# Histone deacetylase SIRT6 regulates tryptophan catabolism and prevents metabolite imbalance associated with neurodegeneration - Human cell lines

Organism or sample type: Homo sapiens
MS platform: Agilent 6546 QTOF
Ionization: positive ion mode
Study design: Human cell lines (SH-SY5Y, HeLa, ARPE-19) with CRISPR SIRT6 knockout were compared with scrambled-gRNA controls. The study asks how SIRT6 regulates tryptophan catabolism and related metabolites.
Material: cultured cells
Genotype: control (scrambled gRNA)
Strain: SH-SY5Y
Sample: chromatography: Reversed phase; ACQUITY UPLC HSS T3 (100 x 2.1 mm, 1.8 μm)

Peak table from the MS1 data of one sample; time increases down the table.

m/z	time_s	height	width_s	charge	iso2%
213.148	874	1.1e5	5	-	-
297.145	874	4.9e4	5	-	-
807.498	875	2.0e4	198	-	-
411.092	878	8.6e4	5	-	-
389.111	878	2.4e4	5	-	-
758.494	878	1.6e4	167	1	-
195.174	878	1.5e4	6	-	-
383.203	879	9.3e4	5	-	-
406.279	879	4.6e4	6	-	-
110.071	880	1.3e4	69	-	-
327.250	882	3.0e4	26	1	-
931.525	882	1.4e4	98	1	-
812.539	883	8.3e4	90	1	17
725.507	883	5.5e4	98	1	13
185.114	883	5.0e4	183	-	-
291.229	883	4.2e4	6	-	-
909.544	883	3.9e4	124	1	18
813.682	883	3.9e4	5	1	27
314.305	883	3.9e4	6	1	-
720.551	883	3.8e4	74	1	-
103.955	883	3.7e4	170	-	-
829.481	883	3.7e4	142	-	-
760.582	883	3.6e4	5	1	-
834.521	883	3.1e4	84	1	-
782.493	883	3.0e4	153	1	-
816.645	883	2.6e4	6	1	-
760.510	883	2.2e4	160	-	-
801.683	883	1.9e4	6	1	-
330.072	883	1.9e4	90	-	-
790.627	883	1.8e4	6	-	-
748.582	883	1.8e4	8	-	-
788.613	883	1.8e4	6	-	-
689.557	883	1.7e4	170	1	-
762.597	883	1.7e4	6	-	-
787.666	883	1.5e4	8	-	-
744.551	883	1.4e4	101	1	-
786.597	883	1.3e4	8	-	-
734.567	883	1.3e4	10	-	-
784.580	883	1.3e4	15	-	-
269.247	883	1.2e4	5	-	-
96.921	883	1.2e4	88	-	-
784.510	884	5.3e4	152	1	-
806.492	884	2.8e4	76	-	-
718.536	884	2.6e4	88	1	-
317.114	884	2.1e4	6	-	-
205.085	884	1.9e4	5	-	-
105.953	884	1.7e4	150	-	-
149.023	884	1.5e4	5	-	-
162.907	885	3.8e4	140	-	-
145.985	887	1.7e4	159	-	-
368.330	887	1.2e4	13	-	-
851.463	887	1.2e4	122	-	-
542.425	888	1.6e4	9	-	-
305.171	888	1.4e4	5	-	-
361.234	889	2.0e4	5	-	-
384.310	889	1.8e4	5	-	-
955.567	890	3.1e4	20	1	30
368.424	890	2.4e4	24	1	-
138.906	890	1.5e4	99	-	-
498.398	892	2.1e4	10	1	-
503.353	892	1.8e4	9	-	-
132.003	892	1.8e4	207	-	-
668.617	892	1.4e4	54	1	-
252.232	893	7.9e4	8	1	-
321.166	893	2.0e4	5	-	-
459.328	894	2.8e4	10	1	-
454.372	894	2.4e4	9	-	-
82.945	894	2.4e4	113	-	-
939.593	894	1.9e4	20	1	-
766.535	894	1.4e4	88	-	-
125.090	894	1.3e4	115	-	-
415.302	895	4.1e4	10	1	-
410.346	895	1.5e4	11	-	-
697.476	898	1.4e4	110	1	-
907.347	899	4.3e4	14	1	20
902.392	899	1.3e4	14	1	-
930.423	901	2.6e4	14	1	24
80.948	902	6.7e4	123	-	-
352.245	902	3.0e4	6	-	-
228.232	902	1.3e4	5	-	-
311.218	902	1.2e4	6	-	-
771.492	903	1.6e4	110	-	-
283.223	904	4.3e4	13	1	-
747.489	904	2.8e4	103	-	-
414.182	904	2.5e4	4	-	-
319.224	904	2.0e4	80	-	-
306.300	904	1.3e4	6	-	-
333.204	906	1.2e4	9	-	-
378.263	907	6.3e4	10	1	-
355.187	907	3.6e4	10	-	-
700.555	907	1.5e4	10	1	-
371.276	909	3.6e4	9	1	-
443.806	911	1.4e4	13	-	-
173.078	912	4.5e4	170	-	-
352.245	912	3.2e4	6	-	-
156.138	912	1.2e4	169	-	-
375.321	913	2.1e4	8	-	-
121.974	913	1.4e4	114	-	-
723.498	913	1.4e4	98	-	-
368.219	913	1.3e4	6	-	-
375.250	914	1.4e4	8	-	-
957.531	917	2.4e4	8	1	-
952.575	917	2.4e4	9	1	-
441.187	919	9.0e4	5	-	-
403.231	919	6.6e4	5	-	-
908.549	919	3.5e4	9	-	-
913.505	919	3.4e4	9	1	20
399.270	919	1.6e4	21	-	-
869.479	921	3.8e4	9	1	24
781.526	921	1.3e4	13	-	-
776.570	921	1.3e4	14	1	-
864.523	922	4.0e4	9	1	19
820.497	922	3.5e4	8	1	-
519.263	922	3.1e4	5	-	-
701.408	923	5.9e4	74	-	-
825.453	923	3.9e4	8	1	23
732.545	923	3.5e4	13	1	15
737.500	923	3.1e4	13	1	19
722.505	923	2.7e4	76	-	-
656.529	923	2.3e4	9	1	-
931.734	923	1.4e4	143	-	-
748.493	923	1.2e4	104	-	-
443.297	924	1.9e4	14	-	-
313.213	924	1.9e4	8	-	-
487.323	924	1.3e4	13	-	-
781.426	926	4.0e4	8	1	-
776.471	926	2.9e4	9	1	-
309.203	926	2.4e4	5	-	-
688.518	927	8.5e4	11	1	11
693.474	927	7.6e4	11	1	-
737.400	927	2.9e4	8	1	-
732.445	927	2.1e4	8	1	-
716.550	927	1.6e4	15	-	-
709.447	927	1.4e4	11	1	-
200.200	928	3.3e4	5	-	-
693.374	928	2.1e4	8	1	-
672.524	929	3.0e4	13	1	-
337.142	929	2.1e4	8	-	-
665.422	929	2.1e4	13	1	-
688.420	929	1.3e4	8	-	-
721.505	931	3.6e4	81	-	-
702.411	932	3.0e4	73	1	-
621.396	932	2.8e4	11	1	-
628.498	933	5.2e4	13	1	-
363.249	933	2.1e4	14	-	-
354.276	934	2.0e4	6	-	-
331.201	934	1.2e4	6	-	-
584.471	936	7.6e4	14	1	-
577.370	936	4.0e4	11	1	14
533.344	938	4.2e4	11	1	13
320.315	938	2.7e4	11	1	-
489.317	939	4.1e4	13	1	-
612.503	939	3.3e4	8	1	-
309.203	939	2.2e4	5	-	-
617.458	939	1.4e4	8	-	-
680.478	942	6.0e4	125	-	-
363.309	942	4.3e4	11	-	-
445.291	942	3.0e4	13	1	-
401.265	942	2.5e4	11	1	-
357.239	942	2.2e4	13	-	-
336.310	943	1.0e5	13	-	-
319.283	943	2.3e4	15	-	-
485.111	946	9.2e4	5	1	-
508.187	946	2.8e4	5	-	-
934.877	947	2.6e4	99	-	-
429.260	948	2.5e4	6	-	-
633.148	949	9.7e4	8	1	41
656.224	949	7.0e4	8	1	46
649.122	949	3.9e4	8	1	45
681.482	949	2.8e4	89	-	-
628.193	949	2.7e4	9	-	-
629.194	949	1.9e4	8	1	-
320.315	953	5.1e4	5	1	-
959.684	953	4.3e4	6	1	-
292.284	953	3.2e4	6	-	-
337.313	953	2.3e4	6	-	-
275.257	953	2.0e4	9	-	-
413.286	954	2.7e4	16	1	-
573.432	954	1.9e4	8	-	-
935.880	954	1.7e4	101	-	-
568.476	956	4.5e4	8	1	-
457.312	956	2.2e4	16	1	-
415.041	956	2.0e4	8	-	-
353.120	956	1.6e4	8	-	-
659.285	958	2.1e4	5	-	-
427.244	959	2.3e4	6	-	-
682.361	959	2.2e4	5	-	-
450.320	959	1.8e4	5	-	-
283.093	962	1.8e4	188	-	-
746.560	963	5.1e4	15	1	16
751.515	963	4.4e4	15	1	-
501.338	963	1.8e4	15	1	-
730.565	966	1.7e4	18	-	-
834.613	966	1.5e4	16	-	-
731.575	966	1.3e4	93	-	-
790.586	969	2.1e4	15	-	-
795.542	969	1.6e4	15	-	-
529.406	971	2.7e4	9	1	-
524.451	972	5.0e4	9	1	-
500.393	972	4.4e4	8	1	-
549.374	972	1.7e4	8	-	-
529.428	972	1.6e4	5	-	-
505.348	973	1.0e5	8	1	8
484.399	973	9.2e4	6	1	-
396.346	973	8.7e4	6	1	-
456.367	973	7.9e4	6	1	-
368.315	973	7.4e4	8	1	-
572.462	973	4.0e4	16	-	-
433.270	973	3.4e4	8	-	-
389.244	973	2.2e4	8	-	-
592.389	973	1.8e4	16	1	-
351.288	973	1.3e4	6	-	-
707.490	974	9.2e4	15	-	-
577.417	974	3.2e4	15	-	-
723.464	974	1.7e4	16	1	-
548.363	976	1.9e4	16	-	-
686.539	977	3.1e4	16	1	-
679.437	977	3.0e4	16	1	17
467.412	978	1.0e5	16	1	-
377.325	978	5.7e4	16	1	-
415.281	978	5.2e4	16	-	-
334.331	978	3.5e4	15	1	-
333.299	978	2.8e4	16	1	-
151.096	978	1.9e4	19	-	-
380.362	978	1.4e4	18	-	-
642.513	979	5.6e4	15	1	12
635.411	979	4.0e4	15	1	15
616.488	979	2.9e4	16	1	-
855.204	981	1.5e4	31	1	84
598.487	982	8.4e4	15	1	-
591.385	982	5.1e4	15	-	-
447.249	983	1.5e4	5	-	-
470.326	983	1.3e4	5	-	-
547.359	984	6.3e4	16	-	-
503.333	986	6.7e4	16	1	12
445.339	987	8.0e4	16	-	-
459.307	987	5.1e4	16	1	13
371.255	987	3.3e4	16	1	-
450.414	987	2.0e4	16	1	-
416.285	987	1.3e4	16	-	-
480.424	988	4.8e4	10	1	-
485.380	988	4.6e4	8	1	-
508.456	988	1.7e4	8	-	-
406.388	988	1.6e4	18	-	-
355.858	988	1.2e4	95	-	-
425.286	991	5.0e4	6	-	-
909.712	991	3.5e4	99	1	-
867.702	991	3.1e4	95	1	-
461.322	991	2.9e4	6	-	-
869.716	991	1.8e4	101	1	-
448.362	991	1.8e4	5	-	-
935.728	991	1.8e4	91	-	-
887.727	991	1.6e4	108	1	-
889.744	992	1.0e5	101	1	20
941.775	992	6.7e4	101	1	23
707.167	992	4.5e4	9	1	50
730.243	992	4.5e4	9	1	47
417.296	992	3.5e4	6	-	-
911.727	992	3.3e4	96	1	-
913.742	992	2.6e4	88	1	-
885.711	992	2.5e4	83	1	-
883.695	992	2.3e4	103	1	-
937.743	992	2.2e4	95	1	-
702.212	992	1.7e4	9	-	-
365.887	992	1.6e4	76	-	-
703.212	992	1.3e4	9	1	-
723.141	992	1.3e4	10	1	58
471.328	992	1.2e4	31	-	-
841.687	993	5.1e4	93	1	-
226.951	993	4.3e4	127	-	-
373.270	993	2.6e4	5	-	-
326.876	993	2.1e4	96	-	-
890.776	993	1.5e4	10	-	-
361.233	993	1.4e4	5	-	-
270.221	994	2.0e4	6	-	-
548.466	996	1.5e4	30	1	-
319.260	999	1.2e4	11	-	-
391.283	1001	6.8e4	8	1	-
464.372	1001	4.4e4	8	1	17
803.541	1001	2.9e4	6	1	-
429.239	1001	2.5e4	8	-	-
135.003	1003	1.6e4	158	-	-
907.697	1003	1.5e4	95	-	-
304.972	1003	1.4e4	70	-	-
294.940	1003	1.3e4	122	-	-
881.681	1005	1.6e4	101	-	-
129.987	1006	7.1e4	113	-	-
270.278	1006	5.1e4	5	-	-
687.566	1006	2.1e4	98	-	-
441.354	1007	2.8e4	8	1	-
464.429	1007	2.0e4	9	1	-
197.974	1008	1.7e4	95	-	-
416.372	1010	6.2e4	6	1	-
265.962	1011	3.2e4	98	-	-
255.933	1011	1.9e4	130	-	-
158.964	1012	4.0e4	164	-	-
760.576	1012	1.9e4	23	1	-
236.985	1012	1.2e4	71	-	-
716.550	1013	5.0e4	21	1	16
672.524	1015	9.1e4	21	1	10
677.479	1015	7.0e4	21	1	10
559.130	1015	5.6e4	5	1	33
582.206	1015	5.2e4	5	1	29
649.428	1017	2.0e4	19	1	-
605.401	1020	2.5e4	24	1	-
325.270	1021	7.0e4	11	1	-
561.375	1021	3.1e4	14	1	-
517.349	1022	3.0e4	13	1	-
473.322	1022	2.8e4	11	1	16
464.430	1022	2.8e4	11	1	-
429.296	1022	2.3e4	10	1	-
391.340	1022	2.0e4	10	1	-
365.344	1022	1.9e4	24	-	-
385.270	1022	1.3e4	13	-	-
508.455	1023	1.3e4	21	1	-
765.527	1025	2.1e4	35	-	-
744.581	1026	2.1e4	21	1	-
763.515	1028	9.7e4	25	1	-
171.185	1028	7.0e4	36	1	-
764.572	1028	4.6e4	24	1	16
693.454	1028	1.5e4	21	1	-
700.555	1030	5.0e4	14	1	13
397.328	1030	1.4e4	8	-	-
420.403	1031	6.2e4	15	1	-
186.221	1032	4.6e4	145	1	-
792.603	1032	1.5e4	35	1	-
624.539	1032	1.3e4	11	1	-
304.299	1033	4.0e4	75	1	-
118.122	1033	1.4e4	29	-	-
238.831	1033	1.2e4	14	-	-
59.060	1035	9.9e4	11	-	-
554.461	1035	9.5e4	14	1	7
598.487	1035	6.2e4	13	1	13
240.180	1035	6.1e4	15	-	-
516.424	1035	4.7e4	8	1	-
904.759	1035	3.7e4	11	1	-
740.674	1035	3.6e4	9	1	-
930.773	1035	3.4e4	11	1	-
642.513	1035	3.4e4	14	1	-
237.053	1035	3.3e4	8	-	-
962.832	1035	2.9e4	9	1	-
580.513	1035	2.6e4	9	1	-
768.668	1035	2.5e4	9	1	-
918.808	1035	2.4e4	10	1	40
838.746	1035	2.4e4	10	1	-
951.823	1035	2.3e4	9	1	-
794.683	1035	2.2e4	9	1	-
143.154	1035	2.2e4	34	-	-
780.669	1035	2.2e4	9	1	-
672.612	1035	1.9e4	15	1	-
920.783	1035	1.8e4	10	1	65
916.789	1035	1.7e4	9	1	-
732.222	1035	1.7e4	6	-	-
978.831	1035	1.6e4	9	1	-
328.232	1035	1.5e4	16	-	-
946.792	1035	1.4e4	10	1	105
862.746	1035	1.3e4	10	1	-
360.216	1035	1.3e4	14	-	-
836.730	1035	1.3e4	10	1	-
822.713	1035	1.2e4	9	-	-
890.776	1036	1.0e5	9	1	-
710.643	1036	8.5e4	11	1	30
932.788	1036	8.4e4	10	1	-
934.803	1036	7.6e4	10	1	-
892.792	1036	7.0e4	10	1	21
348.346	1036	5.9e4	11	1	-
936.818	1036	5.5e4	9	1	-
492.461	1036	5.4e4	9	1	-
906.773	1036	5.2e4	9	1	-
306.169	1036	5.2e4	19	1	-
960.818	1036	5.0e4	10	1	-
536.487	1036	4.8e4	9	1	-
908.787	1036	4.6e4	9	1	-
127.099	1036	4.5e4	8	-	-
958.804	1036	4.2e4	10	1	-
910.803	1036	4.1e4	9	1	-
489.356	1036	3.8e4	8	1	-
544.456	1036	3.7e4	9	1	-
91.123	1036	3.3e4	9	-	-
766.689	1036	3.3e4	9	1	27
113.071	1036	3.2e4	10	-	-
754.653	1036	2.9e4	9	1	-
284.206	1036	2.9e4	16	-	-
196.154	1036	2.4e4	16	-	-
950.800	1036	2.3e4	9	-	-
976.814	1036	2.2e4	9	1	-
227.024	1036	2.1e4	8	-	-
686.540	1036	2.1e4	14	-	-
877.760	1036	2.0e4	10	1	41
726.624	1036	2.0e4	9	1	-
492.403	1036	1.8e4	10	-	-
748.583	1036	1.8e4	13	1	-
850.746	1036	1.7e4	11	1	46
766.654	1036	1.7e4	10	1	-
104.024	1036	1.7e4	9	-	-
684.626	1036	1.7e4	9	1	-
738.662	1036	1.5e4	11	1	-
129.096	1036	1.4e4	5	-	-
820.700	1036	1.4e4	9	1	-
876.761	1036	1.4e4	11	-	-
